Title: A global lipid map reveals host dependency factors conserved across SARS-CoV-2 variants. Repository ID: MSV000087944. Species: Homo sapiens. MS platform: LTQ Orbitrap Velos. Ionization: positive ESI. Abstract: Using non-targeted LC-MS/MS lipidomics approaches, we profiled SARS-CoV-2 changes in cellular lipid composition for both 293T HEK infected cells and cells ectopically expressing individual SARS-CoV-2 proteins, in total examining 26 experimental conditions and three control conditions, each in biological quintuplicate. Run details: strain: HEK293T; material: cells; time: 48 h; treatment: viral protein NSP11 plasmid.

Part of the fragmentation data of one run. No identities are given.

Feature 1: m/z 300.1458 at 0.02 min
m/z 268.306 (I 10000),
m/z 282.302 (I 6450),
m/z 283.253 (I 3052),
m/z 208.172 (I 1050),
m/z 223.222 (I 782),
m/z 274.008 (I 646),
m/z 157.057 (I 634),
m/z 216.256 (I 626),
m/z 109.094 (I 615),
m/z 201.185 (I 507),
m/z 188.182 (I 329),
m/z 220.219 (I 309),
m/z 226.074 (I 285),
m/z 240.020 (I 283)

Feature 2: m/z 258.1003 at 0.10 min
m/z 258.099 (I 10000),
m/z 215.974 (I 138)

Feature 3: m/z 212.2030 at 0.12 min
m/z 195.244 (I 10000),
m/z 136.115 (I 4597),
m/z 194.175 (I 3740),
m/z 153.085 (I 2554),
m/z 152.151 (I 1836),
m/z 141.171 (I 1355),
m/z 178.175 (I 1322),
m/z 140.105 (I 610),
m/z 148.186 (I 586),
m/z 169.169 (I 173)

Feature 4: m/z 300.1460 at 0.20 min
m/z 268.297 (I 10000),
m/z 282.354 (I 4014),
m/z 283.224 (I 1652),
m/z 269.308 (I 1532),
m/z 100.065 (I 289),
m/z 222.110 (I 172),
m/z 199.063 (I 172),
m/z 109.136 (I 172),
m/z 270.310 (I 171),
m/z 273.289 (I 164),
m/z 271.241 (I 112)

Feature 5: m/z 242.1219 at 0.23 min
m/z 224.226 (I 10000),
m/z 225.223 (I 3733),
m/z 207.171 (I 1705),
m/z 199.200 (I 1488),
m/z 180.102 (I 1202),
m/z 154.095 (I 833),
m/z 152.066 (I 673),
m/z 145.077 (I 626),
m/z 95.063 (I 321),
m/z 125.115 (I 264)

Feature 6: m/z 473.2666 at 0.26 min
m/z 391.159 (I 10000),
m/z 428.992 (I 8135),
m/z 413.155 (I 6646),
m/z 408.921 (I 4631),
m/z 445.251 (I 3879),
m/z 455.269 (I 3030),
m/z 239.176 (I 2969),
m/z 387.940 (I 2910),
m/z 357.281 (I 2400),
m/z 456.500 (I 2250),
m/z 303.103 (I 2076),
m/z 141.026 (I 1896),
m/z 341.150 (I 1799),
m/z 321.036 (I 1737)

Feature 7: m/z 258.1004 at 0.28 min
m/z 258.097 (I 10000),
m/z 217.269 (I 131),
m/z 177.204 (I 126),
m/z 206.771 (I 122),
m/z 152.071 (I 121),
m/z 108.980 (I 119)

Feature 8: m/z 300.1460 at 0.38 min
m/z 282.323 (I 10000),
m/z 269.329 (I 3704),
m/z 283.335 (I 3691),
m/z 254.265 (I 2006),
m/z 207.156 (I 1569),
m/z 271.226 (I 1361),
m/z 222.254 (I 902),
m/z 273.234 (I 764),
m/z 107.111 (I 715),
m/z 270.113 (I 572),
m/z 212.252 (I 512),
m/z 237.242 (I 314),
m/z 84.024 (I 229),
m/z 226.194 (I 217)

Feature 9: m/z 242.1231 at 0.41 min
m/z 200.125 (I 10000),
m/z 224.248 (I 6772),
m/z 125.157 (I 5591),
m/z 156.182 (I 5034),
m/z 134.895 (I 2451),
m/z 184.014 (I 2256),
m/z 206.155 (I 1230)

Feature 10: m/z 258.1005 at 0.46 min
m/z 258.097 (I 10000),
m/z 160.846 (I 158),
m/z 167.859 (I 136),
m/z 130.132 (I 134),
m/z 103.942 (I 132)

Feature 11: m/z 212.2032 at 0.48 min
m/z 195.250 (I 10000),
m/z 179.126 (I 8848),
m/z 136.178 (I 7095),
m/z 180.156 (I 6958),
m/z 194.160 (I 4441),
m/z 153.200 (I 3384),
m/z 100.097 (I 2559),
m/z 148.052 (I 2058),
m/z 154.993 (I 1813),
m/z 138.116 (I 1498),
m/z 128.144 (I 1010)

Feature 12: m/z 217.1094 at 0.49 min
m/z 173.172 (I 10000),
m/z 155.151 (I 7559),
m/z 199.204 (I 6260),
m/z 157.990 (I 786),
m/z 199.834 (I 754),
m/z 133.084 (I 495),
m/z 129.107 (I 286),
m/z 101.054 (I 267),
m/z 110.989 (I 232)

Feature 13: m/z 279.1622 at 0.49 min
m/z 208.869 (I 10000),
m/z 174.013 (I 5553)

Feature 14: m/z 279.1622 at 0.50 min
m/z 204.977 (I 10000),
m/z 149.129 (I 2866),
m/z 261.216 (I 2383),
m/z 121.157 (I 1398),
m/z 221.178 (I 1395),
m/z 226.148 (I 1248),
m/z 205.835 (I 1023),
m/z 260.304 (I 976),
m/z 200.999 (I 963),
m/z 119.058 (I 962),
m/z 86.994 (I 951),
m/z 75.059 (I 912),
m/z 150.949 (I 884),
m/z 178.134 (I 698)

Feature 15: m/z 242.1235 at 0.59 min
m/z 225.112 (I 10000),
m/z 113.122 (I 5283),
m/z 170.018 (I 2854),
m/z 168.055 (I 2129),
m/z 156.160 (I 1964),
m/z 196.183 (I 1942),
m/z 182.189 (I 1898),
m/z 110.150 (I 1851),
m/z 69.009 (I 1591),
m/z 214.203 (I 1388),
m/z 215.253 (I 390)

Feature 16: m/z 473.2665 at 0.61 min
m/z 390.965 (I 10000),
m/z 455.189 (I 6650),
m/z 156.970 (I 5864),
m/z 464.825 (I 4509),
m/z 389.105 (I 4417),
m/z 357.180 (I 4280),
m/z 361.141 (I 4258),
m/z 414.849 (I 4209),
m/z 251.139 (I 3928),
m/z 370.018 (I 3113),
m/z 308.960 (I 2961),
m/z 305.106 (I 2499),
m/z 415.900 (I 2491),
m/z 417.454 (I 1658)

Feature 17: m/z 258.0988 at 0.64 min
m/z 258.097 (I 10000),
m/z 100.008 (I 170),
m/z 149.953 (I 158),
m/z 187.859 (I 147)

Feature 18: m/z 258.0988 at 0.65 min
m/z 240.195 (I 10000),
m/z 198.190 (I 4165),
m/z 186.200 (I 3418),
m/z 90.083 (I 3174),
m/z 172.118 (I 2170),
m/z 216.923 (I 2106),
m/z 226.228 (I 2092),
m/z 241.148 (I 1967)

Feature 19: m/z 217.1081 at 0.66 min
m/z 173.179 (I 10000),
m/z 155.126 (I 9565),
m/z 199.173 (I 7168),
m/z 129.046 (I 1438),
m/z 133.127 (I 1039),
m/z 110.918 (I 972),
m/z 89.045 (I 472)

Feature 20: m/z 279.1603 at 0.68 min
m/z 205.079 (I 10000),
m/z 149.049 (I 5830),
m/z 261.224 (I 3015),
m/z 223.242 (I 2096),
m/z 237.215 (I 1180),
m/z 95.093 (I 917),
m/z 196.959 (I 883),
m/z 200.147 (I 829),
m/z 243.259 (I 644),
m/z 233.232 (I 497),
m/z 115.106 (I 448),
m/z 217.219 (I 437),
m/z 235.185 (I 265),
m/z 167.129 (I 179)

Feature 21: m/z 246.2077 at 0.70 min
m/z 228.207 (I 10000),
m/z 229.092 (I 1715),
m/z 142.610 (I 1074),
m/z 178.254 (I 939),
m/z 138.118 (I 504)

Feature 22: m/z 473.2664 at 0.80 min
m/z 455.311 (I 10000),
m/z 405.161 (I 7246),
m/z 311.241 (I 6431),
m/z 464.491 (I 5981),
m/z 390.100 (I 5425),
m/z 364.346 (I 5137),
m/z 414.970 (I 4858),
m/z 389.202 (I 4412),
m/z 401.256 (I 4202),
m/z 357.053 (I 4148),
m/z 325.113 (I 3550),
m/z 388.324 (I 3291),
m/z 415.945 (I 3206),
m/z 138.927 (I 3159)

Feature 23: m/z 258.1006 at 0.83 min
m/z 258.097 (I 10000),
m/z 248.199 (I 164),
m/z 127.110 (I 155),
m/z 248.071 (I 147),
m/z 155.809 (I 146),
m/z 132.830 (I 137),
m/z 111.964 (I 131),
m/z 117.962 (I 124)

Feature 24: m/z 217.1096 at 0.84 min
m/z 155.081 (I 10000),
m/z 173.079 (I 8110),
m/z 199.084 (I 7446),
m/z 143.033 (I 1201),
m/z 158.141 (I 1102),
m/z 130.122 (I 885),
m/z 132.965 (I 536),
m/z 128.989 (I 514),
m/z 175.991 (I 475),
m/z 111.073 (I 328),
m/z 107.112 (I 257)

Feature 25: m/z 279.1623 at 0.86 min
m/z 204.986 (I 10000),
m/z 261.322 (I 2576),
m/z 164.994 (I 1642),
m/z 104.901 (I 958),
m/z 237.299 (I 829),
m/z 208.229 (I 738),
m/z 155.140 (I 708),
m/z 221.267 (I 534),
m/z 133.068 (I 211)

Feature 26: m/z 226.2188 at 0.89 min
m/z 209.224 (I 10000),
m/z 193.207 (I 7334),
m/z 138.144 (I 4819),
m/z 86.110 (I 4038),
m/z 155.135 (I 2871),
m/z 148.108 (I 2546),
m/z 207.257 (I 1819),
m/z 112.089 (I 1234),
m/z 154.187 (I 1056),
m/z 190.197 (I 908),
m/z 206.105 (I 623)

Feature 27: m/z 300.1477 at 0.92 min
m/z 268.294 (I 10000),
m/z 283.135 (I 2107),
m/z 226.113 (I 495),
m/z 101.082 (I 358),
m/z 212.094 (I 307),
m/z 258.237 (I 283),
m/z 115.025 (I 275),
m/z 123.094 (I 269),
m/z 264.059 (I 235),
m/z 254.102 (I 199),
m/z 211.250 (I 162),
m/z 113.033 (I 144),
m/z 273.286 (I 128),
m/z 241.026 (I 127)

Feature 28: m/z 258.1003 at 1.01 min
m/z 258.097 (I 10000),
m/z 159.057 (I 172),
m/z 179.898 (I 153),
m/z 102.106 (I 148),
m/z 109.931 (I 143),
m/z 211.100 (I 129)

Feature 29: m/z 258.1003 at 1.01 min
m/z 215.855 (I 10000),
m/z 240.286 (I 8989),
m/z 72.090 (I 7729),
m/z 198.203 (I 7056),
m/z 93.118 (I 6982),
m/z 170.086 (I 6875),
m/z 222.094 (I 1459),
m/z 223.159 (I 721)

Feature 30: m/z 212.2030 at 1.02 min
m/z 195.154 (I 10000),
m/z 178.944 (I 6001),
m/z 178.207 (I 5293),
m/z 86.083 (I 5283),
m/z 152.106 (I 4734),
m/z 72.085 (I 4060),
m/z 141.170 (I 2074),
m/z 170.958 (I 1414)

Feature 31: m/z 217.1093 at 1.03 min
m/z 199.143 (I 10000),
m/z 173.123 (I 7495),
m/z 155.043 (I 7314),
m/z 111.132 (I 2993),
m/z 158.084 (I 2085),
m/z 189.156 (I 1648),
m/z 59.025 (I 1420),
m/z 181.121 (I 1159),
m/z 129.012 (I 671),
m/z 125.135 (I 615),
m/z 159.154 (I 242)

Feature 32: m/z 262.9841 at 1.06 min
m/z 245.289 (I 10000),
m/z 105.012 (I 7310),
m/z 205.182 (I 4075),
m/z 219.156 (I 3762),
m/z 201.181 (I 2161),
m/z 180.972 (I 1409),
m/z 203.244 (I 1212),
m/z 178.076 (I 765)

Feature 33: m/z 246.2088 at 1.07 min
m/z 228.272 (I 10000),
m/z 172.197 (I 2291),
m/z 138.149 (I 1556),
m/z 211.017 (I 1340),
m/z 229.280 (I 548)

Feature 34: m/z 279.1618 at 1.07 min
m/z 220.972 (I 10000),
m/z 223.263 (I 5920),
m/z 196.928 (I 5091),
m/z 263.992 (I 4758),
m/z 162.006 (I 4496)

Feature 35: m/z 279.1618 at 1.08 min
m/z 205.120 (I 10000),
m/z 149.122 (I 2268),
m/z 261.250 (I 1758),
m/z 120.980 (I 1148),
m/z 262.311 (I 905),
m/z 127.145 (I 737),
m/z 109.066 (I 630),
m/z 221.008 (I 581),
m/z 189.180 (I 543),
m/z 237.185 (I 368),
m/z 251.302 (I 363),
m/z 219.219 (I 301),
m/z 223.269 (I 257),
m/z 153.183 (I 199)

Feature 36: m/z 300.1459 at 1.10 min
m/z 268.278 (I 10000),
m/z 282.335 (I 3726),
m/z 283.249 (I 2617),
m/z 189.147 (I 460),
m/z 152.037 (I 281),
m/z 240.190 (I 268),
m/z 156.008 (I 196),
m/z 142.993 (I 185),
m/z 160.157 (I 173),
m/z 184.089 (I 113),
m/z 171.093 (I 106)

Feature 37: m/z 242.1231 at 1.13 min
m/z 224.242 (I 10000),
m/z 225.192 (I 7480),
m/z 214.157 (I 2252),
m/z 189.159 (I 1821),
m/z 199.954 (I 1449),
m/z 58.003 (I 573),
m/z 196.093 (I 539),
m/z 142.102 (I 537),
m/z 157.005 (I 312)

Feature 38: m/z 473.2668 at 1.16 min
m/z 455.253 (I 10000),
m/z 391.126 (I 6953),
m/z 252.135 (I 6304),
m/z 441.447 (I 5229),
m/z 385.262 (I 5098),
m/z 456.382 (I 4492),
m/z 235.043 (I 3323),
m/z 137.110 (I 2896),
m/z 445.436 (I 2568),
m/z 429.006 (I 2188),
m/z 359.272 (I 2131),
m/z 133.138 (I 1976),
m/z 327.309 (I 1796),
m/z 415.103 (I 1625)

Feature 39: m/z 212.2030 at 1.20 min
m/z 136.014 (I 10000),
m/z 179.025 (I 7505),
m/z 72.053 (I 6914),
m/z 141.123 (I 5752),
m/z 140.186 (I 5127),
m/z 194.899 (I 4529),
m/z 69.087 (I 2759),
m/z 166.164 (I 2505),
m/z 100.089 (I 1904),
m/z 194.071 (I 1815),
m/z 123.039 (I 1531),
m/z 153.159 (I 1295),
m/z 183.152 (I 862),
m/z 105.128 (I 755)

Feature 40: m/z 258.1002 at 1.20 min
m/z 258.097 (I 10000),
m/z 143.100 (I 201),
m/z 186.058 (I 193),
m/z 252.920 (I 168),
m/z 135.017 (I 160),
m/z 114.072 (I 158),
m/z 187.962 (I 155)

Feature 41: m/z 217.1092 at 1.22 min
m/z 173.163 (I 10000),
m/z 199.191 (I 7466),
m/z 155.104 (I 4253),
m/z 83.060 (I 876),
m/z 161.167 (I 798),
m/z 159.156 (I 632)

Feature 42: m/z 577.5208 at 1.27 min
m/z 265.296 (I 10000),
m/z 560.454 (I 8452),
m/z 313.309 (I 6396),
m/z 321.361 (I 5156),
m/z 239.243 (I 5039),
m/z 303.363 (I 3230),
m/z 521.552 (I 2849),
m/z 149.121 (I 2524),
m/z 503.734 (I 2500),
m/z 238.270 (I 2483),
m/z 123.043 (I 2455),
m/z 167.060 (I 1832),
m/z 164.832 (I 1653),
m/z 135.144 (I 1646)

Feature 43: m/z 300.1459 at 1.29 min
m/z 268.310 (I 10000),
m/z 283.235 (I 3025),
m/z 282.269 (I 2041),
m/z 227.178 (I 357),
m/z 265.254 (I 356),
m/z 246.158 (I 234),
m/z 243.087 (I 177),
m/z 198.996 (I 139)

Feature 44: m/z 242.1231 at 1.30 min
m/z 224.207 (I 10000),
m/z 225.223 (I 5791),
m/z 157.111 (I 1460),
m/z 60.046 (I 970),
m/z 80.936 (I 839),
m/z 198.895 (I 517),
m/z 206.142 (I 433),
m/z 83.109 (I 391)

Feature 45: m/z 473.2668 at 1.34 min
m/z 391.170 (I 10000),
m/z 455.182 (I 8521),
m/z 413.170 (I 4436),
m/z 429.088 (I 3501),
m/z 231.094 (I 3250),
m/z 389.205 (I 3108),
m/z 291.025 (I 2164),
m/z 388.102 (I 2141),
m/z 123.068 (I 1700),
m/z 353.239 (I 1404),
m/z 399.348 (I 1304),
m/z 415.394 (I 1299),
m/z 329.271 (I 1221),
m/z 122.108 (I 811)

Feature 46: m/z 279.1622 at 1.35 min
m/z 220.972 (I 10000),
m/z 163.958 (I 4804),
m/z 130.996 (I 3949),
m/z 276.745 (I 3919),
m/z 109.024 (I 3855),
m/z 135.098 (I 3591),
m/z 120.097 (I 3551),
m/z 155.095 (I 3333)

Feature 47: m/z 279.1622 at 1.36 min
m/z 205.090 (I 10000),
m/z 149.191 (I 3474),
m/z 261.200 (I 2732),
m/z 243.233 (I 2035),
m/z 219.246 (I 1221),
m/z 179.212 (I 974),
m/z 203.224 (I 926),
m/z 235.275 (I 848),
m/z 201.111 (I 834),
m/z 223.218 (I 779),
m/z 95.134 (I 566),
m/z 162.205 (I 491),
m/z 138.046 (I 464),
m/z 251.282 (I 267)

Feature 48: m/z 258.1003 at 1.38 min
m/z 258.097 (I 10000),
m/z 100.019 (I 218),
m/z 252.849 (I 208),
m/z 221.072 (I 181),
m/z 91.987 (I 179),
m/z 148.851 (I 176),
m/z 135.074 (I 154)

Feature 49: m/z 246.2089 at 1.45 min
m/z 184.101 (I 10000),
m/z 229.251 (I 5039),
m/z 186.094 (I 1671),
m/z 172.170 (I 1664)

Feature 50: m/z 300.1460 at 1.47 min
m/z 283.344 (I 10000),
m/z 271.332 (I 3611),
m/z 100.004 (I 1260),
m/z 265.250 (I 1259),
m/z 225.239 (I 974),
m/z 227.168 (I 594)

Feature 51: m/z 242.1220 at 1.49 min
m/z 224.252 (I 10000),
m/z 154.179 (I 5000),
m/z 206.208 (I 3655),
m/z 207.141 (I 3604),
m/z 153.141 (I 3438),
m/z 150.064 (I 3340),
m/z 196.179 (I 2820),
m/z 182.161 (I 2465)

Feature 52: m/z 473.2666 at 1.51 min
m/z 390.914 (I 10000),
m/z 455.192 (I 8662),
m/z 456.340 (I 6924),
m/z 281.247 (I 6499),
m/z 415.275 (I 4827),
m/z 437.125 (I 3916),
m/z 388.192 (I 3755),
m/z 413.075 (I 3298),
m/z 416.100 (I 2783),
m/z 386.344 (I 2778),
m/z 255.263 (I 2568),
m/z 273.100 (I 2091),
m/z 428.881 (I 2009),
m/z 396.740 (I 1840)

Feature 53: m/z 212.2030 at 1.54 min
m/z 179.224 (I 10000),
m/z 152.147 (I 7192),
m/z 180.095 (I 5576),
m/z 127.149 (I 5479),
m/z 110.122 (I 4451)

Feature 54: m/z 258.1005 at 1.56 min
m/z 258.097 (I 10000),
m/z 225.026 (I 300),
m/z 188.997 (I 195),
m/z 152.821 (I 187),
m/z 149.843 (I 185),
m/z 172.001 (I 173),
m/z 104.142 (I 170),
m/z 173.110 (I 168),
m/z 153.198 (I 168),
m/z 106.036 (I 167),
m/z 182.994 (I 167)

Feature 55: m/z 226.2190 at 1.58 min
m/z 86.079 (I 10000),
m/z 166.137 (I 8335),
m/z 154.113 (I 1759),
m/z 75.972 (I 903),
m/z 97.070 (I 843),
m/z 100.085 (I 518)

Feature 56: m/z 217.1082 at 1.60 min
m/z 173.107 (I 10000),
m/z 155.047 (I 7021),
m/z 199.188 (I 5234),
m/z 129.119 (I 4270),
m/z 157.061 (I 1720),
m/z 130.157 (I 1562),
m/z 111.129 (I 888),
m/z 200.231 (I 875),
m/z 189.155 (I 607),
m/z 159.182 (I 457),
m/z 109.126 (I 443),
m/z 161.050 (I 234)

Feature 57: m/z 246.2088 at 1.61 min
m/z 228.252 (I 10000),
m/z 204.119 (I 8682),
m/z 105.106 (I 4944),
m/z 186.164 (I 2698)

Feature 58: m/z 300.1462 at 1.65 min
m/z 282.319 (I 10000),
m/z 283.301 (I 9331),
m/z 269.329 (I 4668),
m/z 180.194 (I 2495),
m/z 242.958 (I 856),
m/z 126.039 (I 560)

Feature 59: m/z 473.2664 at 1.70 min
m/z 415.235 (I 10000),
m/z 455.414 (I 9800),
m/z 391.109 (I 7661),
m/z 267.086 (I 4917),
m/z 408.693 (I 4419),
m/z 431.461 (I 3843),
m/z 413.041 (I 3062),
m/z 439.280 (I 2642),
m/z 388.074 (I 2233),
m/z 356.334 (I 1998),
m/z 228.127 (I 1877),
m/z 411.997 (I 1057),
m/z 209.146 (I 961),
m/z 393.090 (I 869)

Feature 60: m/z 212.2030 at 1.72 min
m/z 140.161 (I 10000),
m/z 150.087 (I 9468),
m/z 153.068 (I 8516),
m/z 195.208 (I 7349),
m/z 123.137 (I 1417),
m/z 156.118 (I 546)
